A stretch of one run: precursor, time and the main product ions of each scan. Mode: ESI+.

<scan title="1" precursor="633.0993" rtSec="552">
<mz_array>87.049 117.094 133.090 175.136 233.178 389.250 447.292 505.331 563.374 581.352 621.408 630.077 630.418 630.748</mz_array>
<intensity_array>0.443 0.977 0.535 0.767 0.406 0.659 1.000 0.604 0.706 0.396 0.487 0.652 0.686 0.434</intensity_array>
</scan>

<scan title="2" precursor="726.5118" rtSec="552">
<mz_array>99.084 115.079 117.095 133.089 157.126 175.136 186.127 233.178 389.252 447.294 505.335 563.379 621.418 679.461</mz_array>
<intensity_array>0.423 0.490 1.000 0.485 0.475 0.839 0.412 0.531 0.630 0.749 0.829 0.682 0.716 0.341</intensity_array>
</scan>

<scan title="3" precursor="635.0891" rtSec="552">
<mz_array>99.084 115.079 117.095 133.089 175.136 313.201 349.186 389.252 447.290 505.332 563.371 621.413 632.405 635.087</mz_array>
<intensity_array>0.050 0.048 0.117 0.062 0.074 0.055 0.047 0.101 0.133 0.103 0.090 0.049 0.069 1.000</intensity_array>
</scan>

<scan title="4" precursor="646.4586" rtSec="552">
<mz_array>115.080 117.094 175.136 331.211 389.253 411.250 447.295 505.336 563.374 621.418 625.371 644.085 644.419 644.753</mz_array>
<intensity_array>0.193 0.351 0.270 0.166 0.263 0.193 0.504 0.355 0.322 0.230 0.185 0.899 1.000 0.842</intensity_array>
</scan>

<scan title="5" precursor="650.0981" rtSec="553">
<mz_array>117.095 157.126 175.136 389.251 393.212 447.294 505.333 563.376 621.415 625.372 647.730 648.067 648.435 650.097</mz_array>
<intensity_array>0.146 0.068 0.111 0.142 0.076 0.187 0.161 0.104 0.097 0.067 0.101 0.101 0.070 1.000</intensity_array>
</scan>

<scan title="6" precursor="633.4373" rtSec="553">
<mz_array>117.095 133.090 175.136 313.200 349.182 389.253 447.292 505.332 523.309 563.376 581.350 621.415 630.082 630.410</mz_array>
<intensity_array>1.000 0.385 0.463 0.349 0.334 0.811 0.906 0.771 0.339 0.758 0.377 0.453 0.501 0.392</intensity_array>
</scan>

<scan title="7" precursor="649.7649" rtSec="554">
<mz_array>117.094 157.108 175.136 313.203 331.210 389.252 393.208 447.293 505.336 563.381 625.377 647.726 648.059 649.763</mz_array>
<intensity_array>0.118 0.053 0.081 0.060 0.054 0.131 0.057 0.156 0.135 0.091 0.062 0.066 0.063 1.000</intensity_array>
</scan>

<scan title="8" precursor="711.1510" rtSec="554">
<mz_array>87.048 99.085 117.095 133.089 144.081 157.127 175.137 177.116 233.178 707.794 708.132 708.462 708.797 709.467</mz_array>
<intensity_array>0.314 0.302 1.000 0.464 0.241 0.340 0.492 0.402 0.299 0.287 0.692 0.604 0.238 0.260</intensity_array>
</scan>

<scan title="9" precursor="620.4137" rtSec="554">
<mz_array>89.064 99.084 117.095 133.089 175.137 233.177 363.201 389.254 425.267 447.292 454.284 505.334 563.375 620.412</mz_array>
<intensity_array>0.056 0.044 0.117 0.065 0.085 0.042 0.044 0.103 0.043 0.103 0.052 0.086 0.069 1.000</intensity_array>
</scan>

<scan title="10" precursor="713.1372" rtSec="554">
<mz_array>89.063 99.084 117.095 133.090 157.126 175.136 177.116 233.178 389.251 447.291 505.336 710.112 711.446 713.137</mz_array>
<intensity_array>0.048 0.058 0.100 0.063 0.061 0.078 0.071 0.043 0.058 0.065 0.058 0.045 0.054 1.000</intensity_array>
</scan>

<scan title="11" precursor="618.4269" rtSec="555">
<mz_array>117.095 133.090 175.136 313.202 331.210 389.252 447.295 505.336 537.324 563.372 595.370 615.067 615.409 615.740</mz_array>
<intensity_array>0.779 0.337 0.469 0.298 0.279 0.788 1.000 0.637 0.274 0.577 0.362 0.507 0.630 0.292</intensity_array>
</scan>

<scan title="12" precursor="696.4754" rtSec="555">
<mz_array>115.078 117.095 133.090 144.081 157.126 175.136 177.116 233.179 389.250 667.429 693.454 693.787 694.124 694.457</mz_array>
<intensity_array>0.271 0.787 0.889 0.255 0.353 0.700 0.340 0.267 0.258 0.261 1.000 0.782 0.399 0.320</intensity_array>
</scan>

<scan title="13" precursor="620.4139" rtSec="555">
<mz_array>117.095 133.091 175.135 313.201 331.211 363.202 389.253 396.243 447.296 454.287 505.334 563.376 595.366 620.413</mz_array>
<intensity_array>0.095 0.038 0.065 0.060 0.046 0.043 0.112 0.038 0.108 0.038 0.084 0.065 0.048 1.000</intensity_array>
</scan>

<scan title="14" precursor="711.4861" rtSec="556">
<mz_array>99.084 115.080 117.095 133.090 157.127 175.137 177.117 233.178 389.251 505.334 563.377 707.790 708.129 708.464</mz_array>
<intensity_array>0.432 0.369 1.000 0.717 0.469 0.856 0.518 0.428 0.397 0.519 0.361 0.646 0.912 0.852</intensity_array>
</scan>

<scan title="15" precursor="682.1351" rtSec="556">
<mz_array>87.048 99.085 115.079 117.095 133.090 175.138 177.116 233.180 405.245 447.289 678.778 679.114 679.453 679.787</mz_array>
<intensity_array>0.210 0.210 0.252 0.570 0.375 0.504 0.279 0.204 0.215 0.260 0.800 1.000 0.733 0.230</intensity_array>
</scan>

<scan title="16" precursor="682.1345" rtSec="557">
<mz_array>87.049 89.065 99.085 115.079 117.095 133.090 175.137 177.117 389.250 447.292 505.333 678.778 679.114 679.447</mz_array>
<intensity_array>0.359 0.360 0.357 0.355 0.771 0.690 0.502 0.353 0.286 0.391 0.408 0.779 0.984 1.000</intensity_array>
</scan>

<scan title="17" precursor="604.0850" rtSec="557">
<mz_array>117.095 175.137 313.203 371.243 377.216 389.255 447.290 461.290 505.337 519.339 563.374 600.734 601.063 601.401</mz_array>
<intensity_array>0.784 0.541 0.391 0.334 0.315 0.851 1.000 0.284 0.734 0.324 0.693 0.443 0.299 0.294</intensity_array>
</scan>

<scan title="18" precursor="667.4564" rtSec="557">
<mz_array>87.048 99.084 115.079 117.095 133.091 175.136 177.114 233.177 447.294 651.430 664.104 664.439 664.772 665.106</mz_array>
<intensity_array>0.263 0.172 0.219 0.366 0.268 0.238 0.172 0.194 0.196 0.180 0.715 1.000 0.713 0.333</intensity_array>
</scan>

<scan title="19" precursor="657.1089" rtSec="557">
<mz_array>117.095 133.089 175.137 389.250 447.293 505.335 634.748 635.078 653.747 654.100 654.434 654.771 655.100 655.432</mz_array>
<intensity_array>0.233 0.108 0.285 0.119 0.165 0.161 0.121 0.136 0.103 0.971 1.000 0.652 0.387 0.130</intensity_array>
</scan>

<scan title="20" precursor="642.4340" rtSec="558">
<mz_array>115.079 117.095 133.090 175.136 389.250 447.295 505.333 563.376 620.409 639.418 639.752 640.082 640.411 640.914</mz_array>
<intensity_array>0.313 0.559 0.275 0.625 0.536 0.541 0.369 0.344 0.355 0.716 0.653 0.312 1.000 0.500</intensity_array>
</scan>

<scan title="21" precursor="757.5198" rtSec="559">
<mz_array>99.084 117.095 157.126 175.136 186.127 233.177 389.252 447.294 505.335 563.376 621.418 679.461 737.501 757.519</mz_array>
<intensity_array>0.051 0.116 0.054 0.105 0.053 0.052 0.090 0.117 0.112 0.104 0.070 0.066 0.065 1.000</intensity_array>
</scan>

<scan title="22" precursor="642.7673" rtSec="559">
<mz_array>99.085 115.079 117.094 175.137 389.251 447.294 505.335 563.375 639.420 639.756 640.089 640.410 640.749 640.911</mz_array>
<intensity_array>0.296 0.288 0.450 0.482 0.439 0.394 0.353 0.323 0.796 1.000 0.596 0.708 0.253 0.330</intensity_array>
</scan>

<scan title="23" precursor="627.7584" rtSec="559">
<mz_array>87.048 117.094 157.126 175.139 233.178 313.201 389.253 447.292 505.335 563.376 606.067 621.412 624.744 625.078</mz_array>
<intensity_array>0.436 1.000 0.479 0.622 0.353 0.414 0.841 0.803 0.957 0.467 0.351 0.365 0.771 0.686</intensity_array>
</scan>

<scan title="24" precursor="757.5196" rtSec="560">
<mz_array>99.084 117.095 157.126 175.136 186.127 233.178 389.253 447.294 505.334 563.378 621.419 679.461 737.504 757.520</mz_array>
<intensity_array>0.043 0.124 0.042 0.076 0.048 0.052 0.088 0.106 0.102 0.093 0.077 0.072 0.060 1.000</intensity_array>
</scan>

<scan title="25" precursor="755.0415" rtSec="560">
<mz_array>99.085 117.094 157.125 175.136 186.127 233.178 389.252 447.294 505.335 563.375 621.419 679.460 737.501 751.821</mz_array>
<intensity_array>0.309 1.000 0.321 0.857 0.322 0.475 0.536 0.719 0.610 0.482 0.460 0.368 0.279 0.335</intensity_array>
</scan>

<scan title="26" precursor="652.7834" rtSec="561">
<mz_array>99.084 117.094 133.090 157.125 175.135 177.116 389.251 447.293 505.334 563.373 649.430 649.765 650.096 650.432</mz_array>
<intensity_array>0.278 0.665 0.331 0.314 0.433 0.263 0.260 0.539 0.400 0.343 0.771 1.000 0.584 0.312</intensity_array>
</scan>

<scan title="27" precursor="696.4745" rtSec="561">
<mz_array>87.049 117.095 175.136 233.177 389.252 447.291 505.337 563.378 621.419 692.784 693.119 693.453 693.788 694.121</mz_array>
<intensity_array>0.125 0.355 0.185 0.138 0.158 0.185 0.157 0.158 0.100 0.415 1.000 0.857 0.438 0.209</intensity_array>
</scan>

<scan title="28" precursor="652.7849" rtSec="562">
<mz_array>87.048 99.085 117.095 133.089 175.136 389.250 447.291 505.330 563.374 621.415 639.396 649.431 649.762 650.096</mz_array>
<intensity_array>0.358 0.406 1.000 0.547 0.509 0.563 0.766 0.472 0.629 0.447 0.430 0.801 0.955 0.432</intensity_array>
</scan>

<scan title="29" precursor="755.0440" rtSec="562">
<mz_array>117.095 157.108 157.126 175.136 186.128 233.178 389.254 447.295 505.335 563.378 621.419 679.460 737.502 751.819</mz_array>
<intensity_array>1.000 0.325 0.385 0.867 0.327 0.391 0.594 0.779 0.672 0.591 0.534 0.494 0.373 0.327</intensity_array>
</scan>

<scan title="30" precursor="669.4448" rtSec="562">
<mz_array>117.095 133.090 157.126 175.137 389.253 393.210 447.295 469.289 498.314 505.336 556.353 563.376 621.422 669.444</mz_array>
<intensity_array>0.174 0.095 0.064 0.122 0.138 0.079 0.172 0.071 0.067 0.115 0.062 0.110 0.090 1.000</intensity_array>
</scan>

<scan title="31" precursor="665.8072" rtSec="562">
<mz_array>117.095 133.089 157.126 175.137 389.253 393.211 440.268 447.296 505.335 563.378 621.418 663.433 663.768 664.104</mz_array>
<intensity_array>0.379 0.158 0.168 0.212 0.240 0.157 0.144 0.342 0.292 0.219 0.224 0.958 1.000 0.674</intensity_array>
</scan>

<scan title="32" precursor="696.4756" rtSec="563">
<mz_array>87.049 117.095 133.090 175.135 233.179 389.252 447.296 505.333 563.376 692.786 693.118 693.453 693.785 694.125</mz_array>
<intensity_array>0.220 0.270 0.116 0.223 0.107 0.103 0.169 0.104 0.102 0.471 1.000 0.816 0.482 0.183</intensity_array>
</scan>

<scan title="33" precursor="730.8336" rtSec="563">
<mz_array>87.049 89.064 99.084 117.095 133.090 157.127 175.136 177.117 727.142 727.479 727.813 728.148 728.498 728.999</mz_array>
<intensity_array>0.310 0.360 0.402 0.775 0.673 0.348 0.682 0.447 0.290 0.824 0.818 0.416 1.000 0.672</intensity_array>
</scan>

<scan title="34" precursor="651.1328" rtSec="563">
<mz_array>117.095 133.089 175.137 233.180 331.211 389.251 447.290 505.335 563.377 621.417 639.395 648.759 649.093 649.431</mz_array>
<intensity_array>0.682 0.272 0.360 0.248 0.254 0.375 0.705 0.548 0.428 0.285 0.259 0.995 1.000 0.898</intensity_array>
</scan>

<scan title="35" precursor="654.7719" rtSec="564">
<mz_array>117.095 133.090 175.137 313.202 331.208 349.188 371.245 389.250 447.292 505.334 563.376 621.417 639.391 654.771</mz_array>
<intensity_array>0.202 0.075 0.127 0.082 0.070 0.072 0.074 0.160 0.239 0.204 0.154 0.116 0.084 1.000</intensity_array>
</scan>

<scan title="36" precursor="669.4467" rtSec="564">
<mz_array>99.084 117.095 175.137 233.178 313.203 389.254 393.213 440.268 447.296 469.291 505.336 563.375 621.418 669.446</mz_array>
<intensity_array>0.070 0.149 0.129 0.061 0.063 0.157 0.085 0.068 0.137 0.062 0.144 0.130 0.091 1.000</intensity_array>
</scan>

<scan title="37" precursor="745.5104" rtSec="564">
<mz_array>99.085 117.095 133.091 157.126 175.138 233.179 389.254 447.293 505.337 621.419 741.821 742.153 742.483 745.519</mz_array>
<intensity_array>0.397 1.000 0.395 0.429 0.813 0.449 0.534 0.387 0.442 0.476 0.562 0.661 0.573 0.462</intensity_array>
</scan>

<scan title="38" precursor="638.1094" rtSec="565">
<mz_array>99.085 117.094 175.136 389.253 447.297 505.336 563.378 595.369 621.420 634.754 635.088 635.416 635.663 635.913</mz_array>
<intensity_array>0.456 0.983 0.809 0.793 1.000 0.838 0.678 0.422 0.551 0.638 0.643 0.805 0.496 0.529</intensity_array>
</scan>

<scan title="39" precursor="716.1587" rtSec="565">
<mz_array>89.064 99.085 115.079 117.095 133.090 157.126 175.138 233.176 447.288 712.462 712.803 713.141 713.470 713.802</mz_array>
<intensity_array>0.307 0.450 0.347 0.912 0.652 0.430 0.580 0.389 0.300 0.306 0.780 1.000 0.716 0.304</intensity_array>
</scan>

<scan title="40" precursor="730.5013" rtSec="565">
<mz_array>99.085 115.079 117.095 133.090 175.137 177.116 233.180 505.337 726.807 727.143 727.478 727.813 728.145 728.498</mz_array>
<intensity_array>0.353 0.324 0.809 0.424 0.543 0.271 0.269 0.297 0.579 0.903 1.000 0.620 0.358 0.515</intensity_array>
</scan>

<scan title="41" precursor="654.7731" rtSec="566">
<mz_array>117.094 133.091 175.137 313.201 349.187 389.250 447.293 476.295 505.335 506.336 534.343 563.375 621.416 654.772</mz_array>
<intensity_array>0.132 0.092 0.143 0.073 0.083 0.192 0.225 0.076 0.140 0.066 0.098 0.115 0.103 1.000</intensity_array>
</scan>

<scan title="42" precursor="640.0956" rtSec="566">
<mz_array>117.095 175.136 363.201 389.256 396.245 447.295 454.286 505.337 563.381 621.421 637.423 637.680 637.930 640.095</mz_array>
<intensity_array>0.154 0.066 0.066 0.142 0.076 0.158 0.068 0.138 0.124 0.089 0.089 0.097 0.077 1.000</intensity_array>
</scan>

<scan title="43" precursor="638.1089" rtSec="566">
<mz_array>117.095 133.091 175.136 233.177 313.202 389.253 447.293 505.336 537.326 563.377 621.418 634.752 635.084 635.416</mz_array>
<intensity_array>0.978 0.366 0.844 0.418 0.394 0.775 1.000 0.834 0.411 0.679 0.523 0.966 0.586 0.549</intensity_array>
</scan>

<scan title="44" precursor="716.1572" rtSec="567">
<mz_array>99.084 115.079 117.095 133.090 157.127 175.137 177.117 233.178 389.251 563.373 712.468 712.802 713.135 713.467</mz_array>
<intensity_array>0.407 0.399 0.643 0.659 0.546 0.860 0.351 0.363 0.409 0.367 0.652 1.000 0.848 0.515</intensity_array>
</scan>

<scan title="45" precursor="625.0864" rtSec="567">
<mz_array>117.095 175.137 389.254 403.249 432.275 447.293 490.316 493.302 505.336 519.336 563.380 609.384 621.420 625.085</mz_array>
<intensity_array>0.100 0.056 0.097 0.035 0.044 0.109 0.036 0.038 0.095 0.035 0.046 0.049 0.051 1.000</intensity_array>
</scan>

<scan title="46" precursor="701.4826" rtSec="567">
<mz_array>89.064 99.085 115.079 117.095 133.090 157.127 175.137 233.178 698.128 698.456 698.797 698.955 699.133 699.458</mz_array>
<intensity_array>0.132 0.131 0.138 0.294 0.201 0.154 0.212 0.131 0.262 1.000 0.235 0.508 0.137 0.280</intensity_array>
</scan>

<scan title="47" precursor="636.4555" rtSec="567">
<mz_array>117.095 133.090 175.137 233.178 363.202 389.253 447.296 505.335 563.377 595.368 621.420 634.083 634.416 634.751</mz_array>
<intensity_array>0.340 0.111 0.166 0.124 0.110 0.244 0.299 0.251 0.179 0.122 0.137 0.988 1.000 0.615</intensity_array>
</scan>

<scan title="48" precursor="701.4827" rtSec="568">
<mz_array>89.064 99.085 117.095 133.091 175.136 233.178 447.294 505.337 563.376 698.126 698.456 698.796 698.955 699.459</mz_array>
<intensity_array>0.149 0.210 0.415 0.210 0.268 0.145 0.153 0.169 0.160 0.271 1.000 0.212 0.461 0.251</intensity_array>
</scan>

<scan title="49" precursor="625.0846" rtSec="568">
<mz_array>117.095 133.089 175.136 313.200 331.212 389.254 432.272 447.293 461.296 505.336 563.377 609.383 621.422 625.085</mz_array>
<intensity_array>0.097 0.049 0.058 0.040 0.045 0.081 0.042 0.118 0.052 0.091 0.066 0.046 0.084 1.000</intensity_array>
</scan>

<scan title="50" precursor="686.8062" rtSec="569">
<mz_array>99.085 115.079 117.095 133.090 157.126 175.136 447.292 563.376 683.449 683.787 684.121 684.455 684.962 685.213</mz_array>
<intensity_array>0.236 0.218 0.547 0.437 0.259 0.403 0.268 0.228 0.777 1.000 0.711 0.360 0.382 0.564</intensity_array>
</scan>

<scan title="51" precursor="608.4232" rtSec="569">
<mz_array>87.049 117.096 175.136 233.177 389.252 410.261 439.282 447.296 468.301 505.335 506.339 563.378 605.401 605.737</mz_array>
<intensity_array>0.309 0.753 0.557 0.380 0.781 0.400 0.407 1.000 0.331 0.861 0.275 0.523 0.547 0.487</intensity_array>
</scan>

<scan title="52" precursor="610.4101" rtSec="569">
<mz_array>117.095 175.136 313.204 371.243 389.253 391.234 409.269 439.282 447.296 449.275 505.336 507.315 563.381 610.409</mz_array>
<intensity_array>0.085 0.050 0.041 0.036 0.078 0.041 0.037 0.042 0.105 0.036 0.069 0.037 0.048 1.000</intensity_array>
</scan>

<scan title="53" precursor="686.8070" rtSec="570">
<mz_array>89.064 115.079 117.095 133.090 157.127 175.137 389.252 447.293 683.450 683.787 684.123 684.456 684.961 685.212</mz_array>
<intensity_array>0.365 0.362 0.964 0.564 0.346 0.554 0.344 0.603 1.000 0.962 0.515 0.415 0.561 0.636</intensity_array>
</scan>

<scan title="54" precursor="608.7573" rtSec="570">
<mz_array>117.095 157.125 175.137 389.253 391.233 410.260 447.294 449.268 505.335 507.313 563.376 565.358 605.397 605.735</mz_array>
<intensity_array>0.808 0.381 0.615 0.846 0.350 0.379 1.000 0.337 0.688 0.299 0.554 0.335 0.480 0.419</intensity_array>
</scan>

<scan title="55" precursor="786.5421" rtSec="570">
<mz_array>117.095 157.108 157.125 175.137 186.128 233.178 389.253 447.296 505.336 563.378 621.418 679.461 737.502 786.542</mz_array>
<intensity_array>0.071 0.033 0.030 0.054 0.041 0.031 0.063 0.083 0.076 0.070 0.058 0.055 0.045 1.000</intensity_array>
</scan>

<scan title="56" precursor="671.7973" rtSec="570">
<mz_array>117.095 133.089 157.127 175.137 389.247 447.292 505.336 651.427 668.437 668.776 669.109 669.441 669.776 669.936</mz_array>
<intensity_array>0.548 0.263 0.252 0.356 0.259 0.272 0.300 0.265 0.235 1.000 0.995 0.901 0.381 0.275</intensity_array>
</scan>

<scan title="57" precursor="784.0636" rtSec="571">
<mz_array>117.095 175.136 233.179 389.252 447.295 505.336 563.379 621.419 679.462 737.504 780.849 781.183 781.519 781.853</mz_array>
<intensity_array>0.312 0.295 0.170 0.266 0.316 0.276 0.261 0.228 0.204 0.182 0.864 1.000 0.756 0.393</intensity_array>
</scan>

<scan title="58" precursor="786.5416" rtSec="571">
<mz_array>117.096 157.108 157.126 175.137 186.128 389.254 447.295 505.336 563.378 621.419 622.423 679.461 737.503 786.542</mz_array>
<intensity_array>0.069 0.031 0.029 0.047 0.043 0.067 0.080 0.078 0.069 0.067 0.028 0.059 0.044 1.000</intensity_array>
</scan>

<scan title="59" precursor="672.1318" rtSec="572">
<mz_array>99.085 117.095 133.089 157.126 175.136 389.251 447.291 505.332 563.375 621.418 668.775 669.110 669.440 669.934</mz_array>
<intensity_array>0.329 0.861 0.492 0.391 0.695 0.429 0.605 0.478 0.427 0.442 0.778 1.000 0.844 0.318</intensity_array>
</scan>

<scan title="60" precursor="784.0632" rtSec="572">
<mz_array>117.095 175.136 233.178 389.253 447.295 505.334 563.377 621.418 679.460 737.504 780.849 781.183 781.520 781.852</mz_array>
<intensity_array>0.327 0.326 0.220 0.278 0.373 0.353 0.332 0.273 0.253 0.224 0.797 1.000 0.763 0.423</intensity_array>
</scan>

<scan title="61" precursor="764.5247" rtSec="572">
<mz_array>117.095 175.137 380.248 409.270 438.291 447.294 467.311 496.333 505.335 525.354 621.419 679.460 737.504 764.530</mz_array>
<intensity_array>0.196 0.159 0.111 0.130 0.161 0.143 0.205 0.165 0.124 0.121 0.120 0.130 0.162 1.000</intensity_array>
</scan>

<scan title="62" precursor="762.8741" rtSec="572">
<mz_array>99.085 117.095 175.137 389.252 409.269 438.290 447.293 467.312 496.333 505.336 563.380 621.419 679.460 737.500</mz_array>
<intensity_array>0.459 1.000 0.867 0.513 0.513 0.699 0.595 0.658 0.511 0.762 0.531 0.580 0.528 0.615</intensity_array>
</scan>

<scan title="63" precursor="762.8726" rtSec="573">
<mz_array>117.095 175.137 389.251 409.269 438.289 447.292 467.310 496.332 505.336 563.374 621.418 679.458 737.501 761.161</mz_array>
<intensity_array>1.000 0.890 0.575 0.525 0.530 0.676 0.679 0.575 0.665 0.605 0.537 0.590 0.706 0.694</intensity_array>
</scan>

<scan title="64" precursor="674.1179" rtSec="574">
<mz_array>117.094 133.089 157.125 175.136 186.127 331.208 389.251 447.292 476.296 505.330 563.374 621.415 639.391 674.116</mz_array>
<intensity_array>0.138 0.074 0.056 0.081 0.059 0.077 0.143 0.171 0.062 0.179 0.154 0.113 0.058 1.000</intensity_array>
</scan>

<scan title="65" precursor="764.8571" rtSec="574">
<mz_array>117.095 175.136 380.249 389.251 409.268 438.290 447.294 467.311 496.330 505.332 525.350 737.502 761.499 764.862</mz_array>
<intensity_array>0.219 0.182 0.149 0.148 0.188 0.200 0.162 0.179 0.200 0.141 0.158 0.157 0.149 1.000</intensity_array>
</scan>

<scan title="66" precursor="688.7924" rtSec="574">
<mz_array>117.094 175.137 313.203 389.253 393.211 447.292 469.290 505.335 563.376 621.417 679.459 685.458 685.714 688.792</mz_array>
<intensity_array>0.128 0.088 0.079 0.124 0.095 0.160 0.080 0.138 0.118 0.100 0.091 0.089 0.073 1.000</intensity_array>
</scan>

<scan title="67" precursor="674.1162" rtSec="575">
<mz_array>115.078 117.095 133.089 175.136 313.200 349.186 389.251 447.289 476.298 505.332 563.372 621.416 639.394 674.117</mz_array>
<intensity_array>0.060 0.102 0.066 0.111 0.081 0.085 0.147 0.189 0.065 0.128 0.130 0.147 0.069 1.000</intensity_array>
</scan>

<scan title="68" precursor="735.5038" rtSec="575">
<mz_array>87.048 99.084 115.080 117.095 133.089 157.127 175.136 233.177 731.814 732.149 732.484 732.818 733.154 733.488</mz_array>
<intensity_array>0.233 0.278 0.240 0.763 0.454 0.339 0.604 0.301 0.251 0.665 1.000 0.555 0.283 0.246</intensity_array>
</scan>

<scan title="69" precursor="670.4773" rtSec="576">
<mz_array>115.078 117.095 175.136 331.207 389.249 418.255 447.290 505.332 563.372 621.414 644.429 668.103 668.437 668.773</mz_array>
<intensity_array>0.112 0.245 0.152 0.110 0.219 0.113 0.234 0.188 0.207 0.152 0.130 0.830 1.000 0.598</intensity_array>
</scan>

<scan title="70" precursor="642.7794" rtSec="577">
<mz_array>117.095 157.126 175.136 233.178 389.251 447.295 505.337 563.377 609.384 621.417 639.422 639.759 640.095 640.420</mz_array>
<intensity_array>0.786 0.492 0.691 0.522 0.818 1.000 0.736 0.611 0.418 0.513 0.958 0.709 0.444 0.545</intensity_array>
</scan>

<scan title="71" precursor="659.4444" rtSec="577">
<mz_array>117.095 175.136 186.128 331.211 389.254 396.240 447.293 454.286 483.304 505.337 563.378 621.419 653.411 659.442</mz_array>
<intensity_array>0.158 0.071 0.061 0.065 0.146 0.056 0.169 0.062 0.069 0.120 0.107 0.108 0.072 1.000</intensity_array>
</scan>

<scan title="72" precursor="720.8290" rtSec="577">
<mz_array>87.048 99.085 115.080 117.095 133.090 157.126 175.136 177.114 233.178 563.372 717.475 717.809 718.141 718.478</mz_array>
<intensity_array>0.348 0.296 0.210 0.499 0.346 0.273 0.475 0.206 0.272 0.202 0.710 1.000 0.594 0.359</intensity_array>
</scan>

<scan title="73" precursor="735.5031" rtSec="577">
<mz_array>99.085 115.080 117.095 133.090 157.126 175.136 389.252 447.292 505.332 621.419 731.813 732.148 732.484 732.815</mz_array>
<intensity_array>0.440 0.286 0.760 0.306 0.300 0.629 0.302 0.316 0.304 0.286 0.771 0.986 1.000 0.360</intensity_array>
</scan>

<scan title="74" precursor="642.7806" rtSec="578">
<mz_array>117.095 133.089 175.137 377.215 389.253 403.251 435.260 447.295 505.335 563.377 609.384 621.420 639.423 639.758</mz_array>
<intensity_array>0.826 0.293 0.596 0.309 0.731 0.300 0.300 1.000 0.670 0.583 0.344 0.471 0.759 0.534</intensity_array>
</scan>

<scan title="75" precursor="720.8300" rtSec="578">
<mz_array>99.085 117.095 133.089 157.126 175.137 233.178 447.295 505.332 563.376 717.141 717.477 717.809 718.145 718.478</mz_array>
<intensity_array>0.340 0.911 0.452 0.339 0.655 0.326 0.367 0.347 0.304 0.476 0.997 1.000 0.385 0.321</intensity_array>
</scan>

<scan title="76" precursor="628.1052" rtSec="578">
<mz_array>117.095 175.136 233.179 313.201 389.254 447.294 505.337 563.377 565.358 621.422 624.750 625.084 625.415 626.422</mz_array>
<intensity_array>0.697 0.652 0.432 0.421 0.870 0.998 1.000 0.783 0.469 0.597 0.664 0.831 0.639 0.475</intensity_array>
</scan>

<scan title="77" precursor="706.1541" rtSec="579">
<mz_array>99.085 115.080 117.095 133.090 157.126 175.137 177.117 233.178 447.296 702.800 703.135 703.469 703.803 704.137</mz_array>
<intensity_array>0.216 0.187 0.472 0.315 0.189 0.357 0.219 0.200 0.208 0.837 1.000 0.552 0.233 0.182</intensity_array>
</scan>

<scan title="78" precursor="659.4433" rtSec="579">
<mz_array>117.095 157.126 175.136 305.159 389.251 425.263 447.294 454.286 505.336 563.378 595.367 621.421 653.408 659.443</mz_array>
<intensity_array>0.171 0.076 0.140 0.087 0.157 0.078 0.173 0.084 0.167 0.127 0.076 0.111 0.080 1.000</intensity_array>
</scan>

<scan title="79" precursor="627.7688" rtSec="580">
<mz_array>117.095 175.136 233.179 389.252 447.296 449.274 505.335 563.378 621.420 623.395 624.412 624.749 625.086 625.418</mz_array>
<intensity_array>0.895 0.566 0.393 0.819 1.000 0.550 0.892 0.674 0.588 0.448 0.557 0.657 0.533 0.391</intensity_array>
</scan>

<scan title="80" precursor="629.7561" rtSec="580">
<mz_array>117.095 175.137 389.252 439.281 447.293 468.302 505.336 563.376 621.421 623.403 626.676 627.910 628.162 629.757</mz_array>
<intensity_array>0.065 0.044 0.086 0.043 0.108 0.042 0.080 0.060 0.075 0.040 0.040 0.047 0.066 1.000</intensity_array>
</scan>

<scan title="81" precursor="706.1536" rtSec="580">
<mz_array>117.095 133.090 157.126 175.136 389.249 447.292 563.378 621.418 679.461 702.463 702.798 703.132 703.468 703.800</mz_array>
<intensity_array>0.794 0.459 0.368 0.668 0.396 0.404 0.348 0.322 0.317 0.413 0.826 1.000 0.610 0.349</intensity_array>
</scan>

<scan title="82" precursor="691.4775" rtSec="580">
<mz_array>99.085 117.095 133.090 157.127 175.136 233.177 389.252 505.333 563.372 688.122 688.459 688.795 689.129 689.458</mz_array>
<intensity_array>0.170 0.418 0.188 0.215 0.174 0.162 0.153 0.176 0.170 0.692 1.000 0.534 0.257 0.186</intensity_array>
</scan>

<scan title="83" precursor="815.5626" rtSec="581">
<mz_array>117.095 186.128 389.252 447.294 505.335 563.378 621.419 679.459 737.502 812.893 813.227 813.562 813.895 815.562</mz_array>
<intensity_array>0.063 0.049 0.066 0.078 0.082 0.069 0.070 0.060 0.052 0.096 0.136 0.094 0.054 1.000</intensity_array>
</scan>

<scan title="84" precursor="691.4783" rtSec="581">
<mz_array>87.048 99.084 115.079 117.094 133.090 175.136 389.252 447.292 505.335 563.373 688.122 688.457 688.794 689.128</mz_array>
<intensity_array>0.242 0.359 0.299 0.566 0.413 0.454 0.253 0.276 0.296 0.242 0.729 1.000 0.655 0.283</intensity_array>
</scan>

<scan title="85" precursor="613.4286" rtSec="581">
<mz_array>117.095 175.136 331.212 347.204 389.250 405.249 446.288 447.295 463.286 475.308 505.335 563.375 610.071 610.408</mz_array>
<intensity_array>0.559 0.440 0.298 0.327 0.808 0.395 0.325 1.000 0.391 0.307 0.640 0.606 0.337 0.414</intensity_array>
</scan>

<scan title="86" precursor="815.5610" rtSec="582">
<mz_array>117.095 175.137 389.252 447.293 505.337 563.377 621.418 679.460 737.503 812.892 813.227 813.563 813.894 815.562</mz_array>
<intensity_array>0.073 0.052 0.060 0.083 0.083 0.088 0.068 0.065 0.053 0.087 0.115 0.085 0.054 1.000</intensity_array>
</scan>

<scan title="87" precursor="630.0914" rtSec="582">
<mz_array>117.095 313.201 389.253 391.232 439.281 447.294 497.320 505.334 563.375 621.420 627.910 628.158 628.409 630.091</mz_array>
<intensity_array>0.126 0.065 0.136 0.078 0.066 0.131 0.071 0.109 0.114 0.099 0.068 0.091 0.089 1.000</intensity_array>
</scan>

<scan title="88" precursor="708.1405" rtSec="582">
<mz_array>117.095 157.125 175.136 389.254 393.211 440.270 447.292 498.312 505.335 563.376 621.419 679.460 683.423 708.139</mz_array>
<intensity_array>0.099 0.056 0.076 0.120 0.057 0.056 0.125 0.060 0.108 0.084 0.101 0.069 0.060 1.000</intensity_array>
</scan>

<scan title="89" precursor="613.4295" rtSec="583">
<mz_array>117.095 175.137 313.202 389.252 405.248 417.270 446.284 447.294 463.290 475.308 505.335 521.334 563.377 579.373</mz_array>
<intensity_array>0.545 0.327 0.363 0.842 0.334 0.309 0.323 1.000 0.308 0.365 0.717 0.370 0.655 0.341</intensity_array>
</scan>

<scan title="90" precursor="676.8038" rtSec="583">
<mz_array>117.095 133.090 175.136 447.292 505.336 563.379 621.421 673.448 673.782 673.956 674.116 674.207 674.455 674.710</mz_array>
<intensity_array>0.519 0.245 0.338 0.266 0.235 0.241 0.207 0.588 1.000 0.398 0.622 0.686 0.720 0.228</intensity_array>
</scan>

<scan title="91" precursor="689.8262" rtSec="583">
<mz_array>117.095 133.090 157.126 175.136 389.248 447.291 476.299 505.332 563.374 621.420 679.459 687.453 687.784 688.122</mz_array>
<intensity_array>0.562 0.242 0.237 0.303 0.406 0.543 0.216 0.438 0.362 0.358 0.289 0.888 0.942 1.000</intensity_array>
</scan>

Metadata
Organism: Mus musculus
Instrument: impact
Study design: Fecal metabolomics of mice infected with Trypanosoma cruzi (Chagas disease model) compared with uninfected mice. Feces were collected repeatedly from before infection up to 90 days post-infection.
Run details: material: feces; infection phase: post; treatment: Trypanosoma cruzi infection (CL+Luc); time: day 35 post-infection; health: Chagas disease (infected); extract: 50% methanol; method: LC-MS C18 positive ESI, maXis Impact; latitude and longitude as deposited: 32.84 N, 117.26 W
Accession: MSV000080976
